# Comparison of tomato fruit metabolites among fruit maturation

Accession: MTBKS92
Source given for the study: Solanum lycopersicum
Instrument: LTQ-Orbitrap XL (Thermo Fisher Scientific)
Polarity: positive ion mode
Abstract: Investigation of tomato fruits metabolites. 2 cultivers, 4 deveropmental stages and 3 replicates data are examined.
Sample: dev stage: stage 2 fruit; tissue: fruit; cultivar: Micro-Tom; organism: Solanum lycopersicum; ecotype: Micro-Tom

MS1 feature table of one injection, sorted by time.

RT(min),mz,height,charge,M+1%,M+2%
20.78,652.405,7.7e6,1,37,7
20.78,295.102,7.0e6,1,12,2
20.78,457.155,5.0e6,1,19,3
20.78,325.113,2.9e6,1,14,2
20.78,141.179,2.2e6,-,-,-
20.78,141.290,1.6e6,-,-,-
20.78,554.780,1.4e6,2,57,-
20.78,163.060,1.2e6,1,6,-
20.78,141.235,1.1e6,-,-,-
20.78,976.511,9.4e5,1,44,14
20.78,635.807,8.9e5,2,73,-
20.78,847.407,7.1e5,3,115,-
20.78,619.208,5.3e5,1,21,-
20.78,487.166,5.3e5,-,-,-
20.80,646.326,4.4e5,-,-,-
20.80,473.754,4.4e5,2,55,-
20.89,1160.578,4.0e5,2,118,-
20.92,1050.548,2.8e6,1,60,20
20.92,432.347,1.0e6,1,29,-
20.94,594.400,6.6e6,1,36,7
20.94,534.291,2.9e6,2,59,-
20.99,517.134,2.6e6,1,26,3
20.99,499.123,1.0e6,1,29,-
20.99,902.384,7.0e5,2,88,-
21.16,457.207,4.5e5,1,22,-
21.19,570.283,8.8e5,2,53,-
21.19,651.310,6.5e5,2,74,-
21.19,828.438,6.0e5,1,44,13
21.19,629.315,4.9e5,2,61,-
21.22,102.091,9.3e5,-,-,-
21.44,102.091,9.0e5,-,-,-
21.48,102.056,1.2e6,-,-,-
21.55,145.050,8.3e5,-,-,-
21.57,594.400,8.1e6,1,34,6
21.57,432.347,2.3e6,1,29,3
21.57,468.270,1.9e6,2,53,-
21.57,325.113,1.6e6,1,14,1
21.57,102.168,1.1e6,-,-,-
21.57,756.453,1.0e6,1,43,9
21.57,163.060,7.2e5,1,5,-
21.59,918.505,3.3e7,1,50,16
21.59,102.056,2.3e6,-,-,-
21.65,145.050,7.7e5,-,-,-
21.67,650.390,4.1e5,1,39,-
21.69,102.091,9.6e5,-,-,-
21.69,457.207,8.6e5,1,26,-
21.73,102.091,8.4e5,-,-,-
21.78,610.395,1.1e6,1,34,6
21.80,542.288,8.4e5,2,54,-
21.80,102.091,7.9e5,-,-,-
21.80,534.291,5.3e5,2,54,-
21.83,273.076,9.2e5,1,16,-
21.83,435.128,5.7e5,1,24,-
21.83,889.240,5.6e5,1,44,13
21.88,457.155,4.9e5,1,17,-
21.90,572.299,1.4e6,2,55,-
21.90,670.416,8.6e5,1,39,7
22.02,562.286,6.9e5,2,58,-
22.02,1106.538,4.5e5,1,56,26
22.05,650.390,9.7e5,1,39,-
22.17,652.405,7.8e5,1,38,7
22.17,578.299,6.3e5,2,54,-
22.29,145.050,6.1e5,-,-,-
22.35,679.297,6.0e5,1,34,8
22.48,435.128,1.6e6,1,21,2
22.54,488.759,4.1e5,2,61,-
22.57,652.405,3.2e7,1,39,9
22.57,563.293,1.8e7,2,60,-
22.57,295.102,7.2e6,1,12,2
22.57,490.353,5.6e6,1,32,5
22.57,457.155,4.9e6,1,19,3
22.57,325.113,3.0e6,1,14,2
22.57,814.458,1.2e6,1,43,10
22.57,163.060,1.0e6,1,8,-
22.57,554.780,8.5e5,2,58,-
22.57,407.733,5.7e5,2,51,-
22.59,473.754,1.3e6,2,54,-
22.59,145.050,8.1e5,-,-,-
22.59,946.501,7.0e5,1,50,16
22.59,487.166,4.3e5,1,23,-
22.59,123.285,4.2e5,-,-,-
22.61,1108.553,1.2e7,1,57,19
22.61,666.385,1.0e6,1,39,6
22.61,102.091,9.4e5,-,-,-
22.61,123.173,7.8e5,-,-,-
22.61,570.283,6.5e5,2,63,-
22.61,127.039,4.8e5,-,-,-
22.67,900.495,1.6e6,1,46,13
22.84,951.480,1.4e6,1,46,15
22.91,578.405,6.5e6,1,36,7
22.91,526.293,4.2e6,2,58,-
22.91,1034.553,1.6e6,1,56,17
22.91,416.352,1.1e6,1,29,3
22.91,1052.564,5.0e5,1,56,16
23.04,102.091,9.2e5,-,-,-
23.07,679.297,5.8e6,1,37,9
23.20,102.091,8.7e5,-,-,-
23.23,555.296,2.3e6,2,58,-
23.23,145.050,6.5e5,-,-,-
23.25,636.411,2.4e6,1,38,7
23.25,457.155,6.1e5,1,19,-
23.25,474.358,5.2e5,1,31,4
23.35,1046.553,6.1e5,1,57,18
23.35,590.405,5.0e5,1,36,6
23.35,532.293,4.7e5,2,57,-
23.47,466.265,2.1e6,1,23,2
23.50,145.050,5.8e5,-,-,-
23.59,102.091,8.9e5,-,-,-
23.71,102.091,1.0e6,-,-,-
23.93,810.415,4.8e5,1,37,-
24.06,1050.548,8.0e5,1,53,16
24.06,594.400,4.1e5,1,39,6
24.37,652.405,4.3e5,1,38,-
24.40,690.344,1.5e6,2,70,-
24.40,906.506,1.1e6,1,44,11
24.40,1362.654,7.9e5,1,74,29
24.40,415.321,4.3e5,1,29,-
24.44,102.091,9.9e5,-,-,-
24.54,634.395,1.0e6,1,39,8
24.54,554.288,7.2e5,2,52,-
24.54,1090.543,5.2e5,1,53,17
24.69,102.091,9.2e5,-,-,-
24.72,289.071,5.9e5,1,17,-
24.76,636.411,4.9e5,1,35,7
24.79,114.727,6.0e5,-,-,-
24.81,114.838,4.4e5,-,-,-
24.81,163.060,4.2e5,-,-,-
24.83,576.389,1.3e7,1,36,-
24.83,1032.537,1.2e7,1,55,17
24.83,525.286,8.8e6,2,54,-
24.83,414.337,2.2e6,1,26,3
24.83,114.727,8.3e5,-,-,-
24.83,435.746,5.3e5,2,51,-
24.83,738.442,4.3e5,1,38,9
24.83,458.158,4.2e5,-,-,-
24.94,827.260,2.5e6,1,38,10
25.08,1063.532,6.2e5,-,-,-
25.08,1098.569,5.8e5,1,52,-
25.14,1092.558,8.0e6,1,57,19
25.14,163.060,6.9e5,-,-,-
25.14,121.396,5.4e5,-,-,-
25.14,930.506,4.2e5,1,50,15
25.16,636.410,1.9e7,1,37,8
25.16,555.296,1.1e7,2,58,-
25.16,295.102,4.3e6,1,12,2
25.16,474.358,3.1e6,1,32,4
25.16,541.299,3.1e6,2,61,-
25.16,457.155,3.1e6,1,20,2
25.16,325.113,3.0e6,1,13,2
25.16,1064.563,2.6e6,1,57,17
25.16,487.166,8.7e5,1,18,4
25.16,465.756,6.8e5,2,54,-
25.16,798.464,6.5e5,1,45,9
25.16,546.783,4.9e5,2,58,-
25.18,650.390,4.3e5,1,36,7
25.39,902.511,1.9e6,1,50,15
25.41,1100.585,4.6e6,-,-,-
25.43,115.062,1.2e6,-,-,-
25.43,145.050,8.7e5,-,-,-
25.45,1074.563,1.5e6,2,75,-
25.47,1066.050,6.4e5,1,45,-
25.47,289.706,5.8e5,2,43,-
25.49,1034.553,5.6e7,1,56,19
25.49,1065.547,1.7e7,1,57,12
25.49,114.951,3.8e6,-,-,-
25.49,115.062,2.1e6,-,-,-
25.49,1101.087,1.7e6,2,168,-
25.49,579.390,1.6e6,1,41,6
25.49,1059.056,1.2e6,2,103,-
25.49,118.395,1.1e6,1,6,-
25.49,1050.051,6.5e5,2,116,-
25.49,115.174,6.3e5,-,-,-
25.49,118.506,6.0e5,-,-,-
25.51,578.405,1.1e8,1,36,7
25.51,526.293,4.1e7,2,56,-
25.51,416.352,1.8e7,1,30,4
25.51,740.458,4.0e6,1,43,27
25.51,1067.573,3.4e6,2,135,-
25.51,436.754,2.9e6,2,49,-
25.51,163.060,2.8e6,1,6,-
25.51,872.500,2.7e6,1,44,13
25.51,741.442,2.6e6,1,41,10
25.51,517.780,2.5e6,2,51,-
25.51,1035.055,2.2e6,1,31,4
25.51,370.733,1.7e6,2,46,-
25.51,1074.061,1.5e6,1,72,13
25.51,710.447,6.9e5,1,42,-
25.51,903.498,5.9e5,-,-,-
25.51,690.038,4.9e5,3,118,-
25.51,540.309,4.7e5,2,38,-
25.51,144.601,3.9e5,-,-,-
25.53,295.102,2.1e7,1,12,1
25.53,457.155,1.4e7,1,18,-
25.53,325.113,9.3e6,1,13,2
25.53,451.759,1.3e6,2,50,-
25.53,487.166,1.3e6,1,25,-
25.53,619.208,1.3e6,1,26,5
25.53,259.081,1.2e6,1,11,-
25.53,355.727,8.7e5,2,42,-
25.53,536.758,8.3e5,2,62,-
25.53,127.039,6.7e5,1,9,-
25.53,241.071,6.4e5,1,11,-
25.53,115.039,5.4e5,-,-,-
25.55,578.434,5.1e5,1,21,-
25.59,114.951,3.5e6,-,-,-
25.59,145.050,9.1e5,-,-,-
25.59,528.771,5.3e5,2,58,-
25.59,1034.497,3.8e5,-,-,-
25.65,102.091,8.7e5,-,-,-
25.73,115.062,9.4e5,-,-,-
25.75,902.511,1.7e6,1,47,13
25.79,636.411,5.5e5,1,41,9
26.03,680.400,8.0e5,1,42,6
26.03,577.291,5.0e5,2,55,-
26.21,1004.543,5.5e5,1,51,17
26.24,903.495,9.5e5,1,49,14
26.24,102.091,8.1e5,-,-,-
26.37,811.266,5.6e5,1,39,10
26.53,696.192,2.6e6,1,35,9
26.53,679.166,7.2e5,1,37,8
26.53,499.123,5.9e5,1,25,3
26.53,517.134,4.4e5,1,26,4
26.56,102.091,8.3e5,-,-,-
26.75,807.345,4.1e5,1,43,10
27.05,102.091,8.5e5,-,-,-
27.11,645.292,4.6e5,1,41,9
27.15,807.345,8.3e5,1,41,12
27.27,1048.569,7.8e5,1,56,20
27.27,533.301,6.0e5,2,60,-
27.30,592.421,6.3e5,1,38,7
27.79,102.091,8.2e5,1,7,-
27.99,102.091,7.9e5,-,-,-
27.99,153.018,5.5e5,-,-,-
28.07,273.068,1.2e6,1,16,-
28.07,273.084,1.1e6,1,16,102
28.07,598.056,5.6e5,1,27,6
28.07,570.106,4.6e5,-,-,-
28.09,368.021,8.2e5,1,18,-
28.09,147.044,5.7e5,1,12,-
28.11,273.075,1.1e8,1,16,1
28.11,153.018,1.0e6,1,8,-
28.13,569.102,1.4e6,-,-,-
28.15,273.062,6.8e5,1,15,-
28.15,273.090,5.9e5,1,8,-
28.15,273.086,5.1e5,1,16,-
28.19,273.070,7.9e5,1,16,-
28.19,273.065,6.4e5,1,16,-
28.23,153.018,7.3e5,-,-,-
28.29,102.091,7.9e5,-,-,-
28.81,102.091,6.6e5,-,-,-
28.87,303.086,1.5e6,1,17,1
29.10,102.091,6.3e5,-,-,-
29.46,102.091,8.3e5,-,-,-
29.62,244.191,4.7e5,1,14,-
30.53,102.091,6.9e5,-,-,-
31.11,249.206,9.5e5,1,15,-
31.27,102.091,7.6e5,-,-,-
31.65,1093.237,6.3e6,2,71,-
31.65,1092.986,4.9e6,2,116,-
31.65,121.471,4.4e5,-,-,-
31.65,121.499,3.9e5,-,-,-
31.67,1092.736,2.0e6,-,-,-
31.77,102.091,8.0e5,-,-,-
32.54,102.091,7.2e5,-,-,-
32.54,810.415,5.5e5,2,91,-
32.98,228.196,7.6e5,1,14,-
32.98,102.091,6.6e5,-,-,-
33.29,577.373,4.6e5,1,36,6
33.69,102.091,7.5e5,-,-,-
33.82,102.091,6.2e5,-,-,-
34.02,102.091,6.4e5,-,-,-
34.22,102.091,7.0e5,-,-,-
34.89,253.086,2.3e6,1,18,1
35.43,102.091,6.5e5,-,-,-
35.99,102.091,6.0e5,-,-,-
36.19,102.091,5.1e5,-,-,-
36.32,102.091,6.5e5,-,-,-
36.52,102.091,6.3e5,-,-,-
36.75,102.091,5.8e5,-,-,-
37.21,102.091,6.4e5,-,-,-
38.07,102.091,5.8e5,-,-,-
38.74,102.091,6.3e5,-,-,-
39.10,316.285,5.7e5,1,17,-
39.16,102.091,6.3e5,-,-,-
40.25,654.333,1.8e6,1,32,7
40.52,102.091,5.8e5,-,-,-
40.78,288.253,4.8e5,1,18,-
40.93,318.300,9.5e5,1,19,1
41.68,102.091,5.3e5,-,-,-
41.84,443.233,5.8e5,1,28,3
42.43,102.091,6.0e5,-,-,-
42.50,102.091,4.7e5,-,-,-
42.90,102.091,5.5e5,-,-,-
43.93,102.091,5.7e5,-,-,-
44.10,102.091,5.9e5,-,-,-
45.02,102.091,4.9e5,-,-,-
45.29,102.091,4.4e5,-,-,-
45.46,102.091,4.9e5,-,-,-
45.52,102.091,5.2e5,-,-,-
46.05,102.091,4.8e5,-,-,-
46.31,102.091,5.2e5,-,-,-
46.94,433.258,4.9e5,1,25,4
47.37,102.091,5.2e5,-,-,-
47.83,102.091,4.9e5,-,-,-
47.89,316.285,5.8e5,1,19,2
48.15,102.091,4.7e5,-,-,-
48.52,102.091,5.1e5,-,-,-
48.58,607.265,3.9e5,-,-,-
49.17,102.091,4.8e5,-,-,-
49.51,102.091,5.2e5,-,-,-
50.00,102.091,4.2e5,-,-,-
50.86,102.091,4.9e5,-,-,-
51.19,102.091,4.3e5,-,-,-
52.35,102.091,4.8e5,-,-,-
52.65,102.091,4.3e5,-,-,-
53.35,102.091,4.3e5,-,-,-
53.54,512.416,3.8e5,1,31,4
53.67,102.091,4.6e5,-,-,-
54.43,254.248,5.9e5,1,18,2
54.89,344.316,4.7e5,1,22,2
54.92,102.091,4.3e5,-,-,-
54.96,724.411,5.3e5,1,40,10
55.12,102.091,4.0e5,-,-,-
55.75,102.091,4.7e5,-,-,-
56.18,102.091,3.9e5,-,-,-
56.43,702.536,4.9e5,1,40,8
56.55,658.510,7.6e5,1,37,-
56.70,614.484,1.1e6,1,33,6
56.87,570.457,1.3e6,1,32,5
56.98,526.431,1.3e6,1,29,-
57.21,482.405,1.2e6,1,26,3
57.43,438.379,9.9e5,1,26,-
57.62,394.353,5.1e5,1,21,2
57.62,377.326,4.2e5,1,20,2
58.15,102.091,3.8e5,-,-,-
59.84,672.525,6.2e5,1,34,7
59.84,352.321,4.5e5,1,23,3
60.14,628.499,8.5e5,1,33,6
60.31,584.473,9.8e5,1,31,6
60.52,540.447,1.0e6,1,31,4
60.75,496.421,1.1e6,-,-,-
61.03,452.394,9.3e5,1,26,3
61.32,408.368,5.0e5,1,24,3
61.51,282.279,8.4e5,1,19,2
66.64,637.305,1.4e6,1,36,7
66.64,654.332,1.0e6,1,33,7
74.37,338.342,4.7e5,1,23,3
97.90,111.020,2.8e6,-,-,-
97.90,139.988,2.7e6,1,4,6
97.90,184.986,2.1e6,1,6,39
97.90,125.986,6.7e5,-,-,-
97.90,167.013,5.4e5,1,6,-
97.94,182.985,1.4e6,-,-,-
97.94,113.964,5.2e5,-,-,-
97.94,110.020,4.0e5,1,8,-
97.97,158.003,7.6e5,-,-,-
97.97,132.004,5.6e5,-,-,-
97.97,154.990,5.5e5,1,4,-
98.05,154.990,5.4e5,1,3,2
98.08,132.004,6.1e5,1,4,-
98.08,113.964,5.8e5,-,-,-
98.11,201.008,6.0e5,-,-,-
98.17,113.964,5.2e5,1,3,-
98.20,158.003,1.0e6,1,6,-
98.29,158.003,1.1e6,-,-,-
98.29,132.004,5.5e5,-,-,-
98.35,141.959,1.1e6,-,-,-
98.41,154.990,3.9e5,-,-,-
98.50,141.959,1.0e6,-,-,-
98.50,154.990,4.5e5,-,-,-
98.56,182.985,1.4e6,-,-,-
98.56,141.959,1.2e6,-,-,-
98.56,201.008,9.0e5,-,-,-
98.56,102.091,4.0e5,-,-,-
98.76,102.091,4.6e5,-,-,-
98.88,102.091,4.7e5,-,-,-
99.03,141.959,1.1e6,-,-,-
99.03,158.003,8.7e5,-,-,-
99.12,141.959,1.0e6,-,-,-
99.39,182.985,1.0e6,-,-,-
99.42,102.091,7.2e5,-,-,-
99.60,141.959,1.1e6,-,-,-
